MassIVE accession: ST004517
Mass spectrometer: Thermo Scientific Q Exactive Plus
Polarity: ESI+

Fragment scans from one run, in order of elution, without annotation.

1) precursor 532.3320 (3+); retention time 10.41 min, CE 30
133.0860 / 100
177.1122 / 47
237.0760 / 27
221.1387 / 25
193.0498 / 25
199.1255 / 15
124.0807 / 12
511.6515 / 12
229.6521 / 11
517.3257 / 10
205.1072 / 10
155.0991 / 9
243.1518 / 9
251.6654 / 9
511.9856 / 8
117.0911 / 8
117.0547 / 8
243.6496 / 7
131.0704 / 7
149.0236 / 7
207.6392 / 7
265.1649 / 6

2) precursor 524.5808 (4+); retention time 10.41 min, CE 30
177.1123 / 100
221.1387 / 63
199.1254 / 40
243.1518 / 29
155.0993 / 28
265.1649 / 21
251.6653 / 20
229.6520 / 19
237.0762 / 18
193.0499 / 16
207.6386 / 13
146.0937 / 12
273.6777 / 12
221.6404 / 12
283.1750 / 11
270.8395 / 11
285.5159 / 10
199.6271 / 9
175.0966 / 9
295.6917 / 8
300.1919 / 8
353.2180 / 8

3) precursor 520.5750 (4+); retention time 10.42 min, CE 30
177.1124 / 100
221.1389 / 62
237.0764 / 46
199.1255 / 41
243.1520 / 28
155.0993 / 25
265.1652 / 21
193.0499 / 20
238.0795 / 19
146.0940 / 16
229.6524 / 13
175.0968 / 11
221.6406 / 11
283.1761 / 11
149.0236 / 10
207.6391 / 10
251.6652 / 10
168.1073 / 9
164.1046 / 8
281.1024 / 8
785.4952 / 8
273.6783 / 7

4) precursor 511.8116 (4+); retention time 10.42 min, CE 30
177.1124 / 100
221.1389 / 45
199.1255 / 39
155.0992 / 31
146.0940 / 26
237.0761 / 18
168.1071 / 15
243.1521 / 13
265.1651 / 12
164.1046 / 12
283.1758 / 12
193.0499 / 9
175.0965 / 9
327.2017 / 9
371.2285 / 8
238.0795 / 8
178.1158 / 8
199.6275 / 8
190.1203 / 7
177.6140 / 6
415.2545 / 6
221.6404 / 6

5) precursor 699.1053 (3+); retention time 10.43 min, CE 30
177.1122 / 100
699.1072 / 81
693.4318 / 69
693.7651 / 59
221.1387 / 57
694.0987 / 33
251.6647 / 30
229.6522 / 30
199.1254 / 27
273.6779 / 25
155.0992 / 21
295.6913 / 18
243.1517 / 18
265.1644 / 17
885.5508 / 16
907.5681 / 16
207.6387 / 16
863.5341 / 14
929.5756 / 13
305.8673 / 13
951.5868 / 12
175.0969 / 12

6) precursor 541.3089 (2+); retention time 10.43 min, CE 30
193.0496 / 100
89.0598 / 77
237.0760 / 76
133.0860 / 45
149.0235 / 25
177.1122 / 18
87.0442 / 15
110.0363 / 12
532.7963 / 9
238.0793 / 8
194.0531 / 8
828.5175 / 7
221.1387 / 7
80.0547 / 6
872.5433 / 6
281.1021 / 5
102.0676 / 5
199.1254 / 4
90.0631 / 4
124.0807 / 3
325.1288 / 3
533.2971 / 3

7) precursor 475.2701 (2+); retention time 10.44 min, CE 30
110.0363 / 100
89.0598 / 67
133.0860 / 29
193.0496 / 25
281.1023 / 23
325.1286 / 19
458.2443 / 16
369.1554 / 15
237.0759 / 15
317.1602 / 13
110.5381 / 12
295.1467 / 11
88.0233 / 11
466.7574 / 10
273.1335 / 9
177.1123 / 9
339.1723 / 9
347.6866 / 8
149.0234 / 8
413.1817 / 7
87.0441 / 6
458.7461 / 6

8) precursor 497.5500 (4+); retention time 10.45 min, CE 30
413.7256 / 100
405.2122 / 65
193.0497 / 62
281.1021 / 60
177.1121 / 58
237.0760 / 52
414.2268 / 46
325.1290 / 38
221.1386 / 31
391.7119 / 29
405.7133 / 28
369.1548 / 25
176.0755 / 25
149.0238 / 23
383.1989 / 19
199.1258 / 16
198.0887 / 16
488.7722 / 15
154.0623 / 14
392.2148 / 13
435.7368 / 13
436.2388 / 12

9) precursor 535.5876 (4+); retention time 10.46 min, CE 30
177.1122 / 100
221.1387 / 68
199.1252 / 43
243.1517 / 29
265.1647 / 22
251.6647 / 21
155.0992 / 21
229.6518 / 19
273.6782 / 13
207.6387 / 13
221.6402 / 12
283.1753 / 12
270.8399 / 11
285.5161 / 10
175.0967 / 10
168.1072 / 10
199.6270 / 9
353.2150 / 9
178.1154 / 9
164.1042 / 9
327.2016 / 9
295.6913 / 8

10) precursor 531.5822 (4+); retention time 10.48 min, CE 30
177.1123 / 100
221.1387 / 69
237.0761 / 68
199.1255 / 38
243.1518 / 27
193.0497 / 25
155.0992 / 24
265.1650 / 19
229.6521 / 16
146.0938 / 15
251.6655 / 13
828.5170 / 12
207.6389 / 11
283.1755 / 11
175.0967 / 11
168.1071 / 10
149.0237 / 9
221.6404 / 9
285.5154 / 8
273.6775 / 8
199.6268 / 8
270.8404 / 8

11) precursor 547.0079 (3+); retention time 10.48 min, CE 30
133.0860 / 100
177.1123 / 51
221.1387 / 30
199.1256 / 16
243.1519 / 13
124.0808 / 12
229.6522 / 11
251.6650 / 11
205.1076 / 9
155.0992 / 8
265.1649 / 8
117.0911 / 8
207.6389 / 8
243.6511 / 8
131.0704 / 7
273.6787 / 7
532.0013 / 7
526.3253 / 6
117.0548 / 6
532.3374 / 6
283.1754 / 6
265.6628 / 5

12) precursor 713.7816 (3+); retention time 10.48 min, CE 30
177.1122 / 100
708.4395 / 72
713.7808 / 66
708.1068 / 57
221.1386 / 55
708.7748 / 36
199.1255 / 29
251.6647 / 27
273.6780 / 26
229.6521 / 26
243.1522 / 24
155.0994 / 20
265.1652 / 16
295.6913 / 15
908.0703 / 13
207.6393 / 13
175.0964 / 13
973.5978 / 12
709.1097 / 12
930.0793 / 12
929.5822 / 12
974.1030 / 11

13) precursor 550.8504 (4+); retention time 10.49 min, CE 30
177.1122 / 100
221.1386 / 59
199.1253 / 42
243.1518 / 28
229.6522 / 24
265.1647 / 20
251.6647 / 20
155.0992 / 19
273.6779 / 19
542.5899 / 18
542.3380 / 13
207.6386 / 12
270.8402 / 12
300.1915 / 12
546.8463 / 11
285.5160 / 11
295.6919 / 11
679.4193 / 10
546.5953 / 10
175.0965 / 9
283.1752 / 9
256.1642 / 8

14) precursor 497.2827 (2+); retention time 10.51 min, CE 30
110.0363 / 100
89.0598 / 68
133.0859 / 35
281.1022 / 25
193.0496 / 22
325.1285 / 18
369.1549 / 13
237.0759 / 13
480.2570 / 12
361.1860 / 12
110.5379 / 12
88.0233 / 11
177.1122 / 11
339.1732 / 11
369.6989 / 11
87.0442 / 9
149.0235 / 9
488.7697 / 8
176.0756 / 7
413.1802 / 7
73.0289 / 7
295.1467 / 6

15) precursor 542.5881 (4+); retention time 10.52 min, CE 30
177.1122 / 100
221.1387 / 61
199.1254 / 41
243.1517 / 31
155.0991 / 22
265.1648 / 20
237.0761 / 18
229.6521 / 16
251.6648 / 15
221.6400 / 11
283.1752 / 11
168.1071 / 11
281.1025 / 10
273.6779 / 10
207.6389 / 10
175.0966 / 10
285.5157 / 9
309.1917 / 9
270.8401 / 8
199.6271 / 8
193.0498 / 8
243.6536 / 7

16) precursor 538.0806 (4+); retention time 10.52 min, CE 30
177.1122 / 100
221.1386 / 63
199.1254 / 50
155.0992 / 32
243.1517 / 30
265.1647 / 19
168.1069 / 14
283.1757 / 12
221.6401 / 11
199.6272 / 10
251.6646 / 10
229.6519 / 9
175.0966 / 9
164.1043 / 8
327.2016 / 8
243.6534 / 7
309.1910 / 7
207.6388 / 7
190.1202 / 6
177.6139 / 6
371.2277 / 6
415.2545 / 6

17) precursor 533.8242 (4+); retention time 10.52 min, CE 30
177.1122 / 100
221.1386 / 46
199.1254 / 43
155.0991 / 32
168.1070 / 16
243.1516 / 14
283.1752 / 13
265.1650 / 12
164.1044 / 10
237.0758 / 9
175.0968 / 9
199.6269 / 8
327.2018 / 8
190.1202 / 8
371.2281 / 8
178.1154 / 7
415.2531 / 7
221.6404 / 7
177.6143 / 6
193.0495 / 5
219.1230 / 5
281.1029 / 5

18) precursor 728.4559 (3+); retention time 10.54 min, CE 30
728.4576 / 100
177.1122 / 90
722.7815 / 63
723.1153 / 57
723.4514 / 47
221.1388 / 43
251.6649 / 31
229.6523 / 26
273.6779 / 24
199.1254 / 24
243.1512 / 19
155.0990 / 13
207.6392 / 13
930.0798 / 13
300.1912 / 12
295.6908 / 12
951.5879 / 12
907.5667 / 11
973.6068 / 10
717.1055 / 10
265.1653 / 10
305.8676 / 10

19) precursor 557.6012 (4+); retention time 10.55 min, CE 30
177.1122 / 100
221.1387 / 70
199.1255 / 40
229.6520 / 26
243.1518 / 26
155.0991 / 23
265.1648 / 23
251.6648 / 21
270.8401 / 15
273.6779 / 15
285.5157 / 15
207.6388 / 14
283.1751 / 12
221.6404 / 12
300.1915 / 12
353.2183 / 10
256.1649 / 9
175.0968 / 8
168.1069 / 8
295.6909 / 8
243.6539 / 8
309.1911 / 8

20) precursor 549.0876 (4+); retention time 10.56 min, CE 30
177.1122 / 100
221.1387 / 62
199.1254 / 43
243.1518 / 30
155.0991 / 23
265.1649 / 18
237.0761 / 14
168.1069 / 13
221.6405 / 13
193.0499 / 11
283.1753 / 10
243.6537 / 10
164.1046 / 10
175.0967 / 9
327.2026 / 9
199.6272 / 9
190.1203 / 7
309.1919 / 7
251.6649 / 7
229.6521 / 6
178.1154 / 6
256.1647 / 5

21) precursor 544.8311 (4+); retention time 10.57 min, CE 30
177.1124 / 100
221.1388 / 53
199.1255 / 43
155.0993 / 30
237.0762 / 19
243.1519 / 17
168.1070 / 16
164.1046 / 11
283.1755 / 11
175.0966 / 10
265.1652 / 9
327.2029 / 9
199.6273 / 9
190.1203 / 9
178.1158 / 7
221.6407 / 7
371.2286 / 7
177.6140 / 6
193.0496 / 6
415.2538 / 6
155.6008 / 5
309.1921 / 4

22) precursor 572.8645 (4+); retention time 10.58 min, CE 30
177.1124 / 100
221.1389 / 61
199.1256 / 37
243.1517 / 31
229.6521 / 22
251.6648 / 21
564.6027 / 21
564.3522 / 20
273.6786 / 19
568.8599 / 19
265.1649 / 17
569.1094 / 17
300.1916 / 17
207.6391 / 15
295.6915 / 14
283.1754 / 13
564.8534 / 13
568.6092 / 13
285.5161 / 12
270.8404 / 12
679.4218 / 11
168.1073 / 10

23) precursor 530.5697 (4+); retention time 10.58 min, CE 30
177.1124 / 100
237.0764 / 56
221.1392 / 55
199.1252 / 39
193.0496 / 29
146.0944 / 27
243.1514 / 25
155.0992 / 23
265.1659 / 20
168.1068 / 17
283.1759 / 14
175.0971 / 13
199.6275 / 12
147.0654 / 12
191.0913 / 12
219.1235 / 10
149.0238 / 10
190.1202 / 9
206.1160 / 9
228.1283 / 8
235.1181 / 8
281.1028 / 7

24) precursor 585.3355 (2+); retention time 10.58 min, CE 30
193.0498 / 100
237.0762 / 81
89.0599 / 60
133.0861 / 38
149.0237 / 22
110.0365 / 16
177.1124 / 14
87.0443 / 13
576.8229 / 12
916.5692 / 9
238.0795 / 8
194.0530 / 7
221.1389 / 7
577.3271 / 6
585.3367 / 6
960.6019 / 5
281.1019 / 4
325.1290 / 4
102.0676 / 4
229.6522 / 4
243.1516 / 3
207.6389 / 3

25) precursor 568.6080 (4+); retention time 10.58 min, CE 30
177.1125 / 100
193.0499 / 66
221.1391 / 62
237.0764 / 54
199.1256 / 33
229.6523 / 24
243.1519 / 22
265.1655 / 19
251.6656 / 18
273.6784 / 14
283.1754 / 13
207.6393 / 12
175.0972 / 11
285.5158 / 11
270.8405 / 10
221.6406 / 10
314.8674 / 10
199.6273 / 9
256.1648 / 9
327.2022 / 9
238.0805 / 8
309.1909 / 8

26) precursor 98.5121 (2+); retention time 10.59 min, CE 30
81.0703 / 100
79.0547 / 46
67.8483 / 33
67.8442 / 33
87.0043 / 32
113.9640 / 20
55.0550 / 19
88.0046 / 17
72.9377 / 15
57.9355 / 13
70.0657 / 11
71.0499 / 10
96.0095 / 10
111.0453 / 8
127.7501 / 7
122.0068 / 7

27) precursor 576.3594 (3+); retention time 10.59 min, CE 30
133.0860 / 100
237.0762 / 58
177.1123 / 51
193.0498 / 47
221.1387 / 26
199.1257 / 14
149.0236 / 13
243.1521 / 13
251.6650 / 12
124.0808 / 12
229.6524 / 11
205.1074 / 11
576.3594 / 10
561.3546 / 9
207.6388 / 9
155.0991 / 9
265.1649 / 8
561.6852 / 8
131.0704 / 8
916.5690 / 7
570.6835 / 7
243.6507 / 7

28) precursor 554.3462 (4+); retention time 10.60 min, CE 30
177.1124 / 100
221.1388 / 52
237.0763 / 50
281.1027 / 32
199.1255 / 30
243.1518 / 22
193.0496 / 21
550.0894 / 18
155.0993 / 18
550.3406 / 17
229.6524 / 17
251.6651 / 17
175.0970 / 16
545.8348 / 16
265.1655 / 15
168.1071 / 11
273.6784 / 11
872.5455 / 10
283.1755 / 10
221.6403 / 10
550.5928 / 8
353.2178 / 8

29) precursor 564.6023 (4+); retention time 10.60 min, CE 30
177.1124 / 100
221.1388 / 72
199.1256 / 43
243.1519 / 33
155.0993 / 25
265.1650 / 21
229.6523 / 20
251.6651 / 18
221.6405 / 13
207.6388 / 12
237.0762 / 12
283.1753 / 12
285.5162 / 11
168.1070 / 10
273.6782 / 10
309.1914 / 10
175.0969 / 10
243.6534 / 10
327.2019 / 9
353.2175 / 9
270.8407 / 9
256.1649 / 8

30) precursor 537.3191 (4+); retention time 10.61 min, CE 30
177.1122 / 100
221.1384 / 41
199.1255 / 41
155.0988 / 18
175.0964 / 17
190.1203 / 16
243.1519 / 15
283.1751 / 14
221.6399 / 13
265.1654 / 13
168.1069 / 12
327.2019 / 10
164.1048 / 8
235.1184 / 8
206.1158 / 7
191.0915 / 7
178.1162 / 7
219.1231 / 6
199.6262 / 6
300.0615 / 6
153.0832 / 5
177.6142 / 5

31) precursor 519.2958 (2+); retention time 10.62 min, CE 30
110.0363 / 100
89.0598 / 73
133.0859 / 41
193.0497 / 24
281.1022 / 23
325.1289 / 19
237.0761 / 15
177.1122 / 14
87.0442 / 14
369.1552 / 13
502.2709 / 11
88.0232 / 10
110.5380 / 10
149.0235 / 10
73.0289 / 10
510.7828 / 9
103.0390 / 9
317.1605 / 9
273.1338 / 8
369.6998 / 7
413.1805 / 7
339.1736 / 6

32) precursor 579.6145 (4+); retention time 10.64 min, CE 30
177.1123 / 100
221.1389 / 61
199.1255 / 33
243.1518 / 27
251.6649 / 21
229.6520 / 20
265.1651 / 19
270.8407 / 14
273.6780 / 14
207.6389 / 14
285.5160 / 13
295.6921 / 12
300.1913 / 12
175.0971 / 11
309.1918 / 10
221.6402 / 10
283.1748 / 9
243.6530 / 9
199.6273 / 9
327.2013 / 8
317.7057 / 7
353.2185 / 7

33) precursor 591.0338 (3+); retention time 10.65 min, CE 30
133.0860 / 100
177.1123 / 54
221.1387 / 33
193.0497 / 18
199.1255 / 17
237.0761 / 17
229.6522 / 14
124.0807 / 14
243.1522 / 12
273.6779 / 11
251.6650 / 10
576.3633 / 10
591.0358 / 10
155.0992 / 9
205.1076 / 9
243.6505 / 9
265.1647 / 9
585.3599 / 8
576.0280 / 8
767.4722 / 7
134.0892 / 7
285.5163 / 7

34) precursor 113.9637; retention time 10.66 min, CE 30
94.5506 / 100
88.3188 / 80
50.7581 / 79
62.3178 / 76
97.5124 / 75
76.4580 / 73

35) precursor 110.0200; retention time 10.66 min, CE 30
67.8008 / 100
97.4226 / 53
67.7968 / 29
97.4293 / 27
75.6205 / 14
75.3120 / 14
75.7194 / 13
62.1242 / 12
82.8702 / 12
55.4040 / 11

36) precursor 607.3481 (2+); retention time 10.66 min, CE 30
193.0497 / 100
237.0761 / 98
89.0598 / 61
133.0860 / 39
149.0236 / 24
110.0364 / 18
87.0442 / 13
177.1123 / 12
598.8362 / 11
607.3513 / 10
281.1022 / 7
238.0797 / 7
960.5948 / 7
325.1285 / 6
194.0529 / 5
369.1543 / 5
599.3362 / 5
221.1383 / 5
180.1019 / 4
229.6522 / 4
1004.6255 / 4
102.0675 / 3

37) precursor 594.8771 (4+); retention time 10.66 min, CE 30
177.1123 / 100
221.1388 / 60
199.1255 / 38
243.1518 / 27
590.8729 / 27
251.6647 / 27
229.6520 / 22
591.1229 / 21
586.6153 / 21
265.1649 / 21
273.6782 / 19
586.8661 / 17
590.6218 / 17
270.8399 / 16
470.2652 / 16
295.6913 / 15
345.1818 / 15
285.5155 / 14
300.1914 / 14
305.8668 / 13
207.6388 / 13
591.3719 / 13

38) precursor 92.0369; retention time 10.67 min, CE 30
52.0189 / 100
89.0021 / 70
87.0094 / 25

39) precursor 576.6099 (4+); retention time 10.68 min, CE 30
177.1123 / 100
221.1388 / 62
237.0761 / 50
199.1255 / 34
281.1022 / 30
193.0497 / 23
572.3545 / 21
243.1514 / 20
572.6026 / 19
572.1029 / 18
229.6517 / 17
175.0967 / 14
251.6652 / 14
265.1649 / 14
567.8470 / 11
283.1746 / 11
273.6774 / 10
207.6393 / 9
168.1065 / 9
295.6919 / 9
325.1282 / 9
568.3504 / 9

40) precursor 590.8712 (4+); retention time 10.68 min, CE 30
237.0760 / 100
177.1122 / 92
221.1387 / 56
193.0498 / 42
199.1254 / 31
243.1519 / 23
251.6648 / 20
229.6520 / 19
265.1649 / 15
238.0796 / 14
283.1748 / 10
273.6782 / 10
175.0966 / 9
309.1910 / 9
207.6386 / 9
295.6917 / 9
221.6398 / 9
585.3606 / 8
327.2011 / 8
353.2169 / 8
285.5154 / 8
168.1070 / 8

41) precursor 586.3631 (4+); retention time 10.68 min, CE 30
177.1125 / 100
221.1390 / 64
199.1256 / 43
243.1521 / 29
265.1652 / 23
229.6524 / 21
237.0764 / 20
251.6653 / 17
270.8407 / 14
207.6392 / 14
273.6784 / 13
283.1761 / 10
285.5159 / 10
309.1915 / 10
193.0499 / 10
281.1018 / 10
168.1071 / 9
175.0968 / 9
353.2173 / 9
256.1642 / 8
221.6406 / 8
295.6920 / 8

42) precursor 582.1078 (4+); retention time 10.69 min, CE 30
177.1124 / 100
221.1389 / 62
199.1256 / 52
243.1522 / 30
265.1651 / 21
168.1071 / 13
283.1755 / 12
221.6407 / 10
199.6270 / 10
175.0970 / 9
229.6523 / 9
190.1204 / 9
243.6532 / 8
251.6654 / 7
327.2029 / 7
309.1914 / 7
353.2184 / 6
177.6141 / 6
178.1157 / 6
207.6400 / 6
270.8408 / 6
285.5174 / 5

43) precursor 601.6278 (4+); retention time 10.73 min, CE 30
177.1124 / 100
221.1389 / 63
199.1256 / 38
243.1517 / 26
251.6653 / 22
229.6522 / 21
265.1649 / 20
273.6786 / 15
207.6392 / 14
299.1398 / 14
285.5164 / 13
270.8397 / 13
168.1070 / 10
295.6921 / 10
221.6406 / 10
283.1760 / 10
353.2168 / 9
300.1917 / 9
175.0966 / 9
314.8668 / 9
256.1651 / 9
327.2010 / 8

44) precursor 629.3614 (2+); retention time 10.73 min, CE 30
237.0761 / 100
193.0497 / 89
89.0598 / 58
133.0860 / 42
149.0235 / 22
110.0363 / 18
629.3633 / 14
87.0442 / 14
177.1122 / 14
620.8495 / 13
281.1022 / 9
238.0794 / 9
1004.6223 / 7
194.0534 / 6
325.1284 / 5
221.1388 / 5
621.3510 / 5
88.0233 / 4
369.1541 / 4
611.8430 / 4
251.6648 / 4
229.6519 / 4

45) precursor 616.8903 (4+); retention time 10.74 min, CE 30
177.1123 / 100
221.1388 / 58
612.8857 / 47
199.1255 / 37
612.6346 / 34
613.1356 / 26
243.1519 / 26
608.6281 / 23
251.6651 / 21
229.6522 / 20
608.3780 / 16
265.1649 / 16
273.6784 / 15
270.8405 / 15
295.6917 / 14
207.6386 / 13
608.8801 / 13
616.8906 / 13
317.7050 / 11
613.3876 / 11
285.5153 / 11
743.1370 / 11

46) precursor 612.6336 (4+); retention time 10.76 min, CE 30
237.0762 / 100
177.1124 / 49
221.1388 / 30
193.0499 / 30
199.1255 / 18
180.1022 / 15
238.0796 / 14
243.1520 / 13
229.6523 / 9
251.6650 / 9
265.1647 / 8
273.6781 / 7
281.1027 / 7
283.1750 / 6
175.0970 / 6
207.6392 / 5
295.6917 / 5
285.5162 / 5
270.8411 / 5
168.1072 / 5
221.6407 / 4
353.2181 / 4

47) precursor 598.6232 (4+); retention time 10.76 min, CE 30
177.1123 / 100
221.1387 / 60
199.1255 / 34
237.0763 / 27
594.3677 / 26
594.6183 / 21
243.1518 / 19
265.1651 / 16
325.1286 / 16
594.1188 / 15
175.0969 / 15
193.0499 / 15
229.6523 / 15
251.6649 / 14
283.1750 / 12
281.1031 / 11
168.1069 / 10
207.6387 / 10
590.1085 / 9
280.6673 / 9
733.4518 / 9
590.3626 / 9

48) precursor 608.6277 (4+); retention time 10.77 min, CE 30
180.1021 / 100
177.1123 / 90
303.1709 / 76
221.1387 / 49
199.1255 / 36
484.2446 / 34
243.1519 / 26
229.6521 / 18
265.1649 / 17
237.0762 / 14
251.6651 / 14
175.0966 / 11
207.6386 / 11
193.0498 / 10
168.1071 / 10
273.6785 / 9
283.1752 / 9
221.6404 / 9
285.5158 / 8
300.1908 / 8
325.1290 / 7
327.2013 / 7

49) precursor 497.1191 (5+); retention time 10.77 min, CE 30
177.1125 / 100
221.1389 / 61
199.1257 / 38
243.1522 / 25
229.6526 / 22
251.6654 / 17
273.6788 / 15
265.1652 / 15
285.5168 / 12
300.1923 / 12
283.1766 / 11
207.6390 / 11
490.3094 / 10
270.8408 / 10
591.3598 / 10
309.1931 / 9
295.6922 / 9
221.6398 / 9
291.1918 / 8
353.2183 / 8
199.6277 / 8
490.5063 / 8

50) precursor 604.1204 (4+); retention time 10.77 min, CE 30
177.1125 / 100
221.1390 / 59
199.1257 / 42
243.1519 / 29
265.1651 / 23
168.1071 / 12
283.1758 / 11
221.6403 / 10
199.6272 / 9
180.1022 / 9
175.0972 / 9
229.6523 / 9
270.8409 / 8
190.1206 / 8
327.2016 / 7
251.6655 / 7
285.5164 / 7
303.1708 / 7
243.6534 / 7
207.6393 / 6
177.6139 / 6
256.1652 / 6

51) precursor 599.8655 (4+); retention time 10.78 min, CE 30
177.1125 / 100
221.1389 / 52
199.1256 / 49
243.1520 / 22
168.1071 / 20
265.1652 / 15
283.1760 / 12
175.0968 / 11
221.6405 / 10
199.6277 / 9
237.0764 / 8
190.1202 / 8
327.2027 / 8
177.6143 / 7
178.1158 / 7
219.1236 / 7
309.1908 / 7
415.2538 / 6
371.2281 / 6
243.6533 / 5
325.1289 / 5
166.6074 / 5

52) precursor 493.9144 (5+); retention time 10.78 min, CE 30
177.1126 / 100
221.1389 / 54
199.1258 / 45
243.1524 / 28
229.6532 / 21
175.0970 / 14
265.1654 / 13
251.6651 / 12
243.6550 / 11
256.4990 / 10
273.6792 / 10
371.2263 / 10
178.1157 / 10
182.0818 / 9
327.2022 / 9
199.6284 / 9
285.8518 / 8
283.1767 / 8
256.1643 / 8
177.6143 / 7
547.3380 / 7
190.1209 / 7

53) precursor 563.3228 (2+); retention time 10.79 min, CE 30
89.0599 / 100
110.0364 / 97
133.0860 / 65
87.0442 / 31
103.0390 / 27
177.1121 / 26
193.0498 / 22
281.1026 / 21
325.1288 / 19
237.0762 / 15
80.0548 / 13
554.8110 / 12
88.0234 / 12
149.0235 / 10
131.0707 / 9
102.0675 / 9
221.1388 / 9
110.5382 / 8
369.1558 / 8
413.1784 / 8
546.2955 / 6
199.1261 / 6

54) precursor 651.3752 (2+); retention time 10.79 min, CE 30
237.0762 / 100
193.0498 / 90
133.0860 / 41
149.0236 / 25
110.0364 / 22
651.3763 / 20
642.8624 / 15
177.1124 / 14
281.1023 / 10
1048.6477 / 9
238.0797 / 8
194.0531 / 7
643.3650 / 7
221.1390 / 6
325.1289 / 6
369.1554 / 5
633.8585 / 5
229.6523 / 5
251.6652 / 4
1092.6772 / 4
102.0677 / 4
273.6784 / 4

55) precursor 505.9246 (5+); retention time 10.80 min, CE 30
177.1124 / 100
221.1389 / 56
199.1256 / 33
243.1521 / 23
251.6653 / 15
229.6522 / 14
265.1649 / 14
273.6782 / 11
207.6393 / 11
591.3635 / 10
283.1758 / 9
314.8679 / 9
270.8408 / 8
499.1152 / 8
199.6276 / 8
221.6404 / 8
285.5154 / 8
499.3167 / 8
175.0966 / 8
300.1911 / 7
295.6920 / 7
327.2020 / 7

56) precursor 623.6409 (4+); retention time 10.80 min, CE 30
177.1125 / 100
221.1389 / 62
199.1255 / 37
243.1519 / 30
229.6525 / 29
251.6653 / 23
265.1653 / 20
273.6783 / 14
207.6393 / 13
221.6406 / 12
270.8404 / 12
175.0969 / 12
285.5161 / 11
300.1918 / 11
283.1757 / 11
295.6918 / 11
256.1652 / 10
309.1918 / 9
339.7179 / 8
314.8672 / 8
199.6273 / 8
327.2023 / 7

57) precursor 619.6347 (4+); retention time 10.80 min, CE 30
177.1123 / 100
221.1387 / 56
199.1255 / 34
243.1517 / 26
265.1650 / 20
229.6523 / 19
251.6651 / 15
273.6783 / 14
175.0968 / 13
237.0764 / 13
221.6404 / 12
270.8406 / 11
207.6387 / 11
283.1753 / 11
300.1912 / 9
285.5162 / 9
309.1919 / 9
193.0501 / 9
616.1288 / 9
295.6919 / 8
199.6271 / 8
327.2016 / 8

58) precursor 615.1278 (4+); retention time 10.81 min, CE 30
177.1123 / 100
221.1387 / 60
237.0759 / 60
199.1255 / 40
243.1523 / 28
193.0495 / 26
265.1649 / 22
238.0797 / 20
180.1018 / 18
181.1056 / 14
221.6404 / 13
175.0968 / 12
283.1754 / 11
229.6522 / 11
285.5151 / 9
190.1197 / 8
251.6649 / 7
281.1024 / 7
353.2166 / 7
327.2036 / 7
606.3273 / 6
207.6389 / 6

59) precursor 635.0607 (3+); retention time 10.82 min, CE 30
237.0761 / 100
133.0860 / 78
177.1123 / 44
193.0497 / 35
221.1387 / 24
199.1254 / 15
149.0236 / 13
238.0795 / 13
243.1516 / 12
229.6521 / 11
635.0602 / 9
155.0992 / 9
251.6649 / 7
131.0704 / 7
265.1651 / 7
175.0963 / 6
281.1021 / 6
273.6782 / 6
146.0936 / 5
243.6517 / 5
283.1753 / 5
207.6388 / 5

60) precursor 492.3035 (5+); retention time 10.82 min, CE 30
177.1124 / 100
221.1389 / 55
199.1256 / 42
243.1524 / 22
265.1653 / 17
175.0968 / 11
283.1752 / 10
221.6399 / 10
327.2022 / 10
190.1203 / 10
178.1160 / 9
199.6281 / 8
309.1917 / 8
243.6531 / 8
371.2280 / 6
207.6398 / 6
229.6522 / 6
415.2546 / 5
492.3061 / 5
459.2826 / 5
353.2196 / 5
177.6148 / 4
